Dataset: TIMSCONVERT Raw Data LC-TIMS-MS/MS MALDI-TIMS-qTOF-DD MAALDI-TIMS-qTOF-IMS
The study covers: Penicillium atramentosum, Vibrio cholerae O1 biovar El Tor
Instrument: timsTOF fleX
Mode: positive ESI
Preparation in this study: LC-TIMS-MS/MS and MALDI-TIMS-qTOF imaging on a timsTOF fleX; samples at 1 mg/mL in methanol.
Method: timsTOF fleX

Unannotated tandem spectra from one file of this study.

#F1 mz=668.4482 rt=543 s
101.0963 0.681
101.0979 0.859
101.0994 1.000
103.0761 0.485
117.0928 0.537
129.0921 0.485
133.0870 0.904
133.0888 0.926
145.1264 0.422
147.1034 0.670
161.1206 0.570
177.1126 0.770
177.1147 0.567
177.1168 0.433
199.1310 0.418
213.1413 0.407
265.7169 0.481
285.7161 0.430
293.7125 0.604
320.2050 0.466
322.2357 0.426
325.7086 0.466
345.7519 0.422
390.0268 0.470
406.2935 0.489
409.2804 0.533
428.0589 0.415
429.0076 0.485
440.0525 0.463
443.2905 0.415
615.8117 0.418
663.1866 0.456
666.1158 0.678
666.4626 0.526
666.6992 0.418
666.7972 0.596

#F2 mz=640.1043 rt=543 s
101.0597 0.145
101.0963 0.207
101.0979 0.271
102.0694 0.200
103.0761 0.280
103.0777 0.132
109.0765 0.196
117.0911 0.162
129.0921 0.181
131.0910 0.165
131.1091 0.133
133.0852 0.222
133.0870 0.192
133.0888 1.000
133.0907 0.293
134.0898 0.097
145.1226 0.102
147.1015 0.137
147.1034 0.297
177.1147 0.150
221.1398 0.117
221.1422 0.102
245.1227 0.110
293.7125 0.134
294.7018 0.111
303.2046 0.092
308.2111 0.098
314.7202 0.096
343.2441 0.107
365.2541 0.139
400.2577 0.117
440.3210 0.095
592.8922 0.093
637.1060 0.110
637.4371 0.117
638.0996 0.125

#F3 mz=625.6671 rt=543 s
101.0597 0.493
101.0613 0.816
102.0678 0.270
102.0694 0.591
103.0777 0.757
109.0781 0.461
133.0870 1.000
133.0888 0.814
147.1034 0.524
177.1147 0.377
223.1276 0.429
283.2001 0.274
290.8299 0.289
307.1938 0.282
314.2299 0.297
316.9726 0.274
329.7308 0.532
334.9914 0.292
342.1968 0.277
356.2618 0.274
364.2340 0.377
371.0088 0.373
381.9332 0.311
402.0269 0.309
422.0220 0.289
440.9745 0.304
453.9340 0.353
527.3038 0.274
562.0295 0.346
598.4073 0.299
613.5159 0.284
615.9294 0.380
615.9333 0.321
616.4276 0.360
622.4332 0.355
623.9007 0.277

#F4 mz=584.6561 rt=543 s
101.0963 0.494
101.0979 0.600
133.0870 0.393
133.0888 1.000
147.1053 0.320
177.1126 0.297
205.1476 0.325
221.1398 0.433
221.1422 0.277
235.1565 0.325
248.1803 0.323
260.1718 0.275
285.7134 0.300
295.6983 0.350
296.6882 0.300
297.6744 0.365
300.1908 0.282
310.2062 0.257
313.2362 0.264
313.8938 0.330
318.2399 0.431
325.2240 0.292
337.7418 0.323
351.9263 0.264
360.0030 0.345
364.2401 0.285
364.2461 0.254
383.9246 0.267
390.2734 0.305
408.2835 0.270
428.9290 0.300
513.9701 0.272
517.3217 0.285
520.3344 0.325
522.6078 0.282
578.3986 0.340

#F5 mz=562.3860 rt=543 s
99.0790 0.218
101.0979 1.000
101.0994 0.236
131.0892 0.367
131.1091 0.319
133.0870 0.858
133.0888 0.525
145.1245 0.397
145.1264 0.355
177.1147 0.211
178.1172 0.213
189.1465 0.220
190.1453 0.241
199.1265 0.264
203.1696 0.305
233.1760 0.372
253.1591 0.232
264.2043 0.243
278.1910 0.220
278.2463 0.216
278.7052 0.236
286.1891 0.282
288.8713 0.293
342.7759 0.220
344.2110 0.241
344.9326 0.236
347.2256 0.227
358.2541 0.271
373.7441 0.234
395.2592 0.211
395.2623 0.330
473.9744 0.232
492.8256 0.326
509.3197 0.250
528.3749 0.344
552.3683 0.301

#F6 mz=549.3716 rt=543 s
101.0597 1.000
101.0979 0.332
101.0994 0.342
109.0732 0.437
129.0957 0.387
133.0925 0.337
189.1508 0.412
191.1294 0.407
217.1396 0.643
238.1490 0.729
248.1853 0.437
254.1482 0.759
260.1641 0.457
275.1839 0.317
285.7161 0.412
292.7194 0.292
301.2129 0.322
302.1818 0.563
303.6973 0.688
337.2221 0.302
351.2419 0.337
403.9303 0.382
409.2804 0.286
429.9737 0.437
450.2782 0.588
454.3516 0.382
458.7918 0.834
459.2929 0.653
473.3278 0.492
477.2622 0.568
491.1747 0.427
502.3537 0.442
506.3568 0.548
538.8661 0.327
542.3934 0.302
547.8429 0.352

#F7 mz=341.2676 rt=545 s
131.0494 0.078
133.1089 0.112
135.1146 0.321
196.1695 0.235
305.2470 0.175
341.2679 0.410
341.2708 1.000

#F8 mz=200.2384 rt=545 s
116.1457 0.062
117.1493 0.049
200.2386 1.000
200.2408 0.462

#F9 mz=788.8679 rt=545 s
101.0963 0.720
101.0979 0.301
102.0678 0.163
102.0694 0.356
103.0745 0.162
103.0761 0.386
103.0777 0.612
129.0921 0.226
130.0996 0.174
133.0870 1.000
133.0888 0.536
143.1098 0.191
145.1245 0.626
145.1264 0.329
147.1034 0.285
147.1053 0.301
147.1073 0.169
177.1147 0.214
203.1651 0.219
308.2055 0.167
320.8840 0.203
325.8826 0.188
344.7477 0.210
352.2347 0.167
374.2545 0.245
388.7701 0.163
421.2660 0.202
431.2920 0.224
469.3310 0.190
486.0747 0.210
551.0284 0.167
602.0738 0.186
613.3906 0.176
633.4178 0.195
651.4133 0.209
788.8712 0.216

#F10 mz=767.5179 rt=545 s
95.0853 0.214
101.0613 0.302
101.0629 0.241
101.0963 0.287
101.0994 0.289
102.0694 0.480
102.0710 0.222
103.0761 0.245
103.0777 0.293
109.0781 0.417
115.0786 0.323
129.0921 0.426
131.0729 0.266
131.0910 0.275
133.0870 1.000
133.0888 0.271
145.1226 0.457
145.1264 0.486
146.1275 0.216
147.1015 0.310
177.1147 0.310
177.1168 0.432
189.1508 0.598
189.1530 0.239
256.1828 0.251
264.2018 0.237
272.1775 0.237
337.8928 0.304
353.7340 0.247
366.7657 0.231
455.9799 0.308
489.1350 0.256
589.0544 0.365
717.7596 0.245
763.0849 0.226
765.0112 0.233

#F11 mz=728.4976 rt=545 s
101.0613 0.321
101.0963 0.705
101.0979 0.271
102.0694 0.725
103.0745 0.252
103.0761 0.386
103.0777 0.825
129.0939 0.327
131.0711 0.304
131.0910 0.248
133.0852 0.307
133.0870 0.982
133.0888 1.000
133.0907 0.323
143.1098 0.259
145.1245 0.812
177.1126 0.271
177.1147 0.298
177.1168 0.245
190.1366 0.264
198.1399 0.243
247.1929 0.316
337.2250 0.223
356.9184 0.227
357.9162 0.220
373.7686 0.220
376.7778 0.248
387.2729 0.336
402.7719 0.259
431.7975 0.332
445.3224 0.227
454.9884 0.239
506.8690 0.273
572.3602 0.248
608.5120 0.229
698.9473 0.248

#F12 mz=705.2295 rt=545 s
101.0963 0.633
101.0979 1.000
102.0694 0.395
103.0761 0.819
103.0777 0.401
109.0781 0.381
117.0945 0.323
129.0939 0.323
131.0729 0.315
133.0852 0.418
133.0870 0.775
133.0888 0.868
145.1226 0.471
145.1245 0.629
145.1264 0.984
147.1034 0.278
177.1147 0.313
203.1674 0.501
242.1849 0.339
261.2076 0.311
271.6980 0.353
293.7071 0.290
300.7249 0.253
315.2166 0.295
357.2558 0.269
368.9055 0.281
368.9995 0.353
380.2704 0.378
400.2513 0.255
400.9092 0.304
406.2935 0.262
465.7944 0.336
473.3313 0.309
530.0107 0.255
611.4119 0.297
616.6630 0.290

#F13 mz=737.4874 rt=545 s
115.0769 0.318
131.0910 0.365
133.0870 0.500
146.0970 0.406
193.0524 0.198
199.0930 0.406
203.1336 0.156
296.2012 0.359
315.2924 0.359
327.7052 0.453
344.7448 0.422
395.7841 0.396
491.3323 0.344
501.0405 0.203
516.7827 0.130
569.2719 0.391
618.4262 0.172
648.9070 0.568
655.7036 0.453
714.6893 0.354
725.9965 0.333
726.4904 0.234
733.5182 0.240
733.5225 0.271
734.4901 0.375
734.5030 0.458
734.5073 0.276
734.5158 0.328
735.0084 0.328
735.0127 1.000
737.4868 0.286
737.4911 0.458

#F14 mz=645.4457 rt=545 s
101.0597 0.263
101.0979 0.540
102.0694 0.229
103.0761 0.597
131.1091 0.220
133.0852 0.240
133.0870 1.000
133.0888 0.618
179.1246 0.265
279.2146 0.272
286.1997 0.249
293.1955 0.220
296.6855 0.227
300.7057 0.268
307.7147 0.277
318.7081 0.270
336.2449 0.231
344.7448 0.227
350.9073 0.222
351.7603 0.240
355.9219 0.398
357.2468 0.229
372.2700 0.270
391.0168 0.245
396.2809 0.224
397.0300 0.227
403.9398 0.231
410.4289 0.263
417.7736 0.247
450.8082 0.272
465.8251 0.220
510.7151 0.261
578.0186 0.256
640.4210 0.341
643.3557 0.275
643.6924 0.249

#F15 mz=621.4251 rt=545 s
101.0963 0.671
102.0678 0.354
102.0694 0.375
103.0761 0.476
103.0777 0.823
109.0748 0.537
133.0870 1.000
133.0888 0.509
134.0916 0.622
153.1031 0.344
177.1147 0.482
189.1508 0.558
191.1294 0.378
191.1316 0.360
240.1652 0.366
267.8075 0.351
292.8681 0.342
342.9017 0.332
379.7590 0.390
384.0082 0.415
384.7611 0.351
386.8003 0.378
398.0319 0.332
405.9464 0.348
412.0312 0.372
416.9600 0.351
436.3047 0.372
470.9689 0.399
476.3271 0.357
476.9308 0.393
477.3347 0.338
484.8282 0.332
485.3503 0.396
523.1029 0.329
594.3476 0.332
616.7415 0.451

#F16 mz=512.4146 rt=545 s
105.0347 0.423
177.1168 0.291
187.1501 0.483
201.1654 0.401
213.2221 0.203
214.2317 0.428
221.1398 0.055
309.1939 0.066
407.3421 0.379
407.3613 0.335
495.3864 0.648
495.3899 0.187
495.3934 0.709
495.4075 0.253
496.3893 0.286
496.3928 0.302
496.4210 0.060
512.4128 0.192
512.4164 1.000

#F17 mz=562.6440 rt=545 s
101.0613 0.334
101.0963 0.605
101.0979 1.000
103.0761 0.691
105.9973 0.394
133.0870 0.508
133.0888 0.808
133.0907 0.432
147.1015 0.426
147.1034 0.530
180.1073 0.460
201.1318 0.379
205.1476 0.344
229.8123 0.328
249.7387 0.344
252.1669 0.350
256.1777 0.331
263.8372 0.338
267.1717 0.366
273.1717 0.363
301.1772 0.328
303.2018 0.397
312.1967 0.486
322.7323 0.353
322.7380 0.552
339.7457 0.363
341.8958 0.423
358.9094 0.379
398.9341 0.356
425.7962 0.375
429.2793 0.341
469.3310 0.353
535.0066 0.331
545.6738 0.464
556.0141 0.338
558.7151 0.426

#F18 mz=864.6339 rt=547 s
110.0358 0.151
117.0928 0.124
131.0747 0.115
133.0852 0.259
133.0870 1.000
133.0888 0.810
133.0907 0.127
134.0898 0.151
134.0916 0.112
175.0953 0.168
175.0994 0.103
177.1147 0.220
178.1193 0.086
193.0524 0.092
221.1398 0.142
221.1422 0.122
679.4370 0.127
735.1069 0.080
776.3119 0.073
862.5937 0.049
864.6230 0.793
864.6277 0.302
864.6324 0.544
864.6370 0.275
864.6417 0.312

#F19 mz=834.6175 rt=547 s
99.0821 0.169
99.1199 0.413
111.1193 0.177
113.1323 0.181
113.1424 0.062
125.1352 0.146
125.1369 0.131
133.0852 0.126
133.0888 0.334
133.0907 0.055
146.0932 0.189
173.1206 0.148
177.1126 0.184
177.1147 0.148
177.1168 0.322
273.2762 0.167
607.9002 0.143
618.3790 0.165
817.5782 0.072
818.4822 0.119
818.5500 0.150
818.5952 0.076
834.6058 0.305
834.6104 0.298
834.6149 1.000
834.6195 0.675
834.6241 0.298
834.6286 0.360

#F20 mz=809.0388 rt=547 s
101.0979 0.877
102.0678 0.137
103.0777 0.228
109.0765 0.165
110.0375 0.144
111.0843 0.127
117.0911 0.240
131.1091 0.313
133.0870 0.584
145.1245 0.842
147.1053 0.200
177.1126 0.207
189.1508 0.415
527.3765 0.151
806.5678 0.373
807.0615 1.000
807.0750 0.567
809.0471 0.504

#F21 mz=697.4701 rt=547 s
101.0963 0.960
101.0979 0.443
102.0662 0.472
102.1014 0.467
131.0729 0.424
133.0852 0.416
133.0870 1.000
133.0888 0.781
139.0872 0.261
145.1226 0.432
145.1245 0.304
145.1264 0.285
150.1221 0.291
155.1020 0.299
173.1165 0.299
173.1206 0.365
191.1250 0.347
279.1802 0.299
279.6953 0.264
323.2407 0.291
358.7209 0.285
426.9513 0.360
429.9770 0.312
463.9069 0.328
527.3583 0.317
544.3679 0.387
645.4095 0.261
680.6939 0.264
690.0519 0.315
693.1022 0.325
693.6682 0.416
695.4756 0.736
695.4839 0.597
695.4882 0.629
695.7257 0.542
695.8132 0.352

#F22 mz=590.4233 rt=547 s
121.0676 0.316
133.0888 0.296
135.0816 0.200
147.0862 0.204
191.1119 0.196
221.1398 0.372
222.1467 0.292
231.2207 0.444
251.1341 0.256
279.1591 0.368
447.2486 0.260
447.2654 0.096
447.2687 0.176
512.4200 0.384
516.2332 0.480
526.0563 0.044
557.3153 0.156
570.7131 0.308
572.3754 0.404
573.3890 0.144
573.4004 0.300
573.4042 0.228
573.4496 0.252
574.4036 0.328
574.4074 0.296
590.4207 0.712
590.4245 0.292
590.4283 1.000
590.4321 0.256

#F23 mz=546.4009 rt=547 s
121.0676 0.337
123.0789 0.135
133.0870 0.137
147.0823 0.119
177.1147 0.141
189.0921 0.175
193.0897 0.139
223.1064 0.145
253.1465 0.147
253.9845 0.107
291.2451 0.119
292.2357 0.129
315.1830 0.107
335.2546 0.145
369.1544 0.113
380.1810 0.109
397.2914 0.147
403.2318 0.131
403.2350 0.127
404.2416 0.190
425.1768 0.139
441.3197 0.125
485.3434 0.135
529.3670 0.341
529.3707 0.730
529.3743 0.331
529.3779 0.528
529.3815 0.591
529.3852 0.117
530.3746 0.129
530.3782 0.210
546.3939 0.266
546.3976 0.276
546.4013 1.000
546.4050 0.306
546.4087 0.700

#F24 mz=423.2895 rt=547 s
95.0483 0.136
101.0613 0.168
101.0629 0.114
113.0600 0.296
131.0892 0.080
143.0871 0.094
143.0890 0.087
160.1192 0.134
171.0869 0.087
174.1055 0.112
184.8785 0.037
192.0940 0.066
212.1228 0.126
225.1694 0.071
253.1490 0.143
265.1633 0.168
268.1877 0.124
407.3357 0.041
407.3389 0.221
423.2858 0.548
423.2923 1.000
423.2955 0.291

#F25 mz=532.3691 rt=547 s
103.0761 0.616
123.0930 0.298
124.0803 0.176
132.1153 0.286
133.0870 0.640
133.0888 0.354
145.1245 0.423
147.1034 1.000
147.1111 0.312
157.1259 0.158
172.1116 0.238
189.1530 0.247
190.1562 0.253
191.1294 0.179
191.1337 0.176
219.1632 0.199
230.1526 0.303
233.1422 0.158
237.1697 0.164
250.1784 0.083
263.1856 0.223
267.1846 0.173
277.2008 0.214
301.1937 0.283
307.2104 0.214
319.2104 0.161
365.2511 0.179
366.2877 0.226
379.2726 0.164
456.3141 0.292
457.2834 0.173
468.3285 0.143
471.3427 0.110
513.3505 0.167
514.3607 0.188
527.4055 0.095

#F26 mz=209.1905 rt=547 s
95.0483 0.066
95.0884 0.070
96.0555 0.033
97.0649 0.089
97.0664 0.111
97.1022 0.060
105.0720 0.052
107.0853 0.037
107.0869 0.069
107.0886 0.035
108.0589 0.033
108.0901 0.041
109.0682 0.071
109.0699 0.051
109.1045 0.057
111.0810 0.110
111.0826 0.051
120.0906 0.072
121.1006 0.094
121.1041 0.134
123.0807 0.023
123.1193 0.037
125.0980 0.067
125.9727 0.031
137.0983 0.085
139.1133 0.058
140.1197 0.105
184.9795 0.048
209.1894 0.287
209.1916 1.000
209.1939 0.393

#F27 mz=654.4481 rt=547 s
101.0963 0.676
101.0979 0.733
103.0761 0.954
133.0870 1.000
133.0888 0.996
159.1030 0.471
173.1123 0.455
179.1162 0.490
185.1536 0.417
186.1311 0.467
189.0965 0.425
189.1530 0.842
191.1294 0.641
223.1441 0.479
249.1721 0.463
271.7006 0.421
287.2058 0.409
308.2222 0.409
316.2134 0.409
327.9084 0.409
335.2315 0.521
339.2274 0.402
347.9150 0.494
354.2365 0.432
357.7428 0.459
363.2545 0.502
370.2269 0.448
386.7475 0.490
409.2740 0.436
427.2942 0.509
434.0597 0.475
465.3136 0.436
651.6351 0.479
652.4664 0.402
652.7933 0.649
654.4579 0.436

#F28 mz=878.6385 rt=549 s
99.1183 0.121
111.1176 0.174
113.1357 0.123
117.0928 0.152
133.0852 0.263
133.0870 1.000
133.0888 0.350
133.0907 0.407
134.0898 0.107
147.0670 0.170
159.1070 0.142
165.0599 0.130
177.1126 0.055
193.0502 0.093
206.0562 0.184
340.2469 0.107
820.4816 0.026
824.2430 0.069
860.5759 0.190
861.6285 0.081
878.6334 0.433
878.6381 0.537
878.6428 0.555
878.6474 0.573

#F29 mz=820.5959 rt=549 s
113.1340 0.057
118.0730 0.051
131.0711 0.066
131.0729 0.082
133.0870 0.329
133.0888 0.584
134.0898 0.068
134.0916 0.054
143.0701 0.046
176.1025 0.059
177.1126 0.127
177.1147 0.092
177.1168 0.041
179.1204 0.059
265.1685 0.068
405.3480 0.033
635.3881 0.090
635.3960 0.025
803.5637 0.038
804.5764 0.035
810.7425 0.073
820.5903 0.318
820.5948 0.219
820.5994 1.000
820.6039 0.604

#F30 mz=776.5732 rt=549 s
101.0613 0.041
110.0375 0.036
131.0711 0.022
133.0834 0.053
133.0852 0.183
133.0870 0.299
133.0888 0.265
133.0907 0.131
134.0934 0.019
153.1031 0.037
159.1030 0.014
177.1147 0.035
177.1168 0.057
353.2260 0.030
547.3362 0.029
591.3502 0.025
591.3541 0.044
591.3579 0.063
591.3618 0.014
593.3618 0.027
637.4571 0.016
759.5226 0.026
776.5673 0.158
776.5717 0.376
776.5761 1.000
776.5805 0.283

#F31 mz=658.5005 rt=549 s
101.0613 0.312
113.1357 0.406
133.0870 0.920
133.0888 1.000
163.0479 0.522
315.2896 0.594
316.2950 0.580
397.2536 0.348
445.1823 0.732
459.2759 0.174
459.2861 0.080
505.1024 0.109
566.3611 0.601
641.4812 0.399
641.4852 0.225
641.4892 0.522
641.4972 0.464
641.5172 0.246
642.4902 0.196
642.5022 0.457

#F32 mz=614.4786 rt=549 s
97.1022 0.146
98.1108 0.140
100.1214 0.103
111.1159 0.161
111.1176 0.106
113.1373 0.095
128.1494 0.155
133.0852 0.172
133.0870 0.146
133.0888 0.145
151.1132 0.090
177.1126 0.135
187.1371 0.053
213.7924 0.176
265.1633 0.097
271.2632 0.137
403.3080 0.074
475.2172 0.119
512.1911 0.129
524.2493 0.122
536.2464 0.089
584.3502 0.118
588.2493 0.092
597.4568 0.271
597.4606 0.208
597.4645 0.129
597.4916 0.092
598.4576 0.135
598.4615 0.055
598.4653 0.127
612.4595 0.109
612.4634 0.135
612.4673 0.093
614.4791 0.398
614.4830 0.443
614.4869 1.000

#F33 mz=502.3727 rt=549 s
107.0886 0.241
121.0658 0.117
121.0676 0.128
121.1041 0.134
122.0694 0.138
178.1172 0.176
209.1254 0.144
209.1277 0.163
221.1398 0.163
231.1414 0.117
239.1499 0.163
291.2451 0.201
316.1882 0.159
359.1999 0.140
359.2059 0.142
359.2149 0.220
360.2099 0.130
397.1622 0.105
419.1636 0.111
426.2561 0.094
446.3267 0.107
448.1581 0.149
461.1472 0.199
485.3469 1.000
485.3503 0.450
485.3538 0.609
485.3573 0.284
485.3608 0.155
485.3677 0.261
486.3465 0.174
486.3535 0.115
486.3570 0.203
486.3605 0.159
487.3577 0.157
502.3749 0.243
502.3785 0.320

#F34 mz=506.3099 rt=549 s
95.0869 0.507
119.0866 0.512
135.1036 0.194
139.0406 0.455
139.0425 0.280
149.1363 0.308
161.0905 0.275
173.0998 0.365
195.1174 0.204
203.1449 0.251
214.1392 0.308
235.1008 0.256
265.1479 0.346
293.1386 0.318
299.1676 0.047
333.1688 0.180
345.1674 0.185
380.2272 0.256
380.2334 0.218
380.2365 0.332
397.2315 0.052
397.2347 0.298
397.2378 0.104
397.2473 0.180
411.2521 0.265
429.2597 0.479
429.2629 0.370
429.2662 0.991
429.2695 0.374
429.3219 0.109
446.2967 0.180
446.3000 0.119
506.3071 0.384
506.3142 1.000

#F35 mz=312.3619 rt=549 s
312.2804 0.020
312.3586 0.131
312.3614 0.262
312.3642 0.556
312.3670 1.000

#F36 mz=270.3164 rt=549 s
102.1285 0.029
109.1111 0.026
175.1496 0.030
270.3140 0.336
270.3166 0.170
270.3192 1.000

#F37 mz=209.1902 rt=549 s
96.0896 0.233
97.1069 0.192
105.0493 0.203
109.0649 0.281
109.1029 0.033
109.1045 0.206
111.0826 0.189
111.0843 0.253
111.0860 0.267
111.0976 0.258
136.1231 0.092
209.1916 0.456
209.1939 1.000

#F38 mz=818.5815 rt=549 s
101.0613 0.269
101.0629 0.200
101.0963 0.403
101.0979 0.411
103.0761 0.209
103.0777 0.286
103.0793 0.214
114.0637 0.266
117.0945 0.346
131.0874 0.211
131.1055 0.263
131.1091 0.197
133.0870 1.000
133.0888 0.226
144.0300 0.203
145.1245 0.497
145.1264 0.437
177.1126 0.226
189.1139 0.237
190.1562 0.257
234.1664 0.251
302.2175 0.249
307.2159 0.203
323.7210 0.229
353.7310 0.277
366.7839 0.326
381.2726 0.229
389.2719 0.203
393.2887 0.200
434.2902 0.217
543.3655 0.309
774.9916 0.203
783.9875 0.249
816.8509 0.226
818.5816 0.431
818.5861 0.457

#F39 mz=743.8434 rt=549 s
101.0979 0.373
103.0745 0.171
103.0761 0.295
103.0777 0.210
109.0765 0.155
115.0769 0.134
117.0928 0.277
129.0921 0.193
133.0852 0.142
133.0870 0.478
133.0888 0.797
145.1264 0.537
147.1015 0.167
177.1147 0.553
189.1530 0.218
191.1294 0.147
204.1732 0.136
247.1954 0.129
250.1884 0.135
274.1860 0.129
314.2186 0.134
327.9112 0.131
345.8929 0.126
396.9387 0.148
425.3039 0.141
533.6624 0.167
570.1205 0.145
572.0616 0.148
709.4561 0.148
738.1607 0.170
738.7490 0.163
743.8432 0.155
743.8475 0.952
743.8519 1.000

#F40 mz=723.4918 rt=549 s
101.0963 0.243
101.0979 0.229
102.0710 0.504
103.0424 0.167
103.0761 0.244
133.0870 0.307
133.0888 1.000
145.1245 0.485
147.1034 0.314
155.1040 0.243
189.1530 0.216
271.6980 0.199
271.7032 0.258
300.7249 0.304
309.2217 0.206
311.2257 0.195
312.6967 0.197
315.8820 0.167
322.7380 0.220
339.2391 0.175
361.9305 0.162
373.7686 0.178
383.9277 0.162
384.7549 0.180
401.2985 0.169
412.7917 0.185
412.9427 0.243
420.9644 0.190
533.6076 0.166
544.3420 0.185
596.8737 0.169
625.4252 0.162
685.9649 0.161
721.1463 0.171
721.8127 0.216
723.4992 0.183
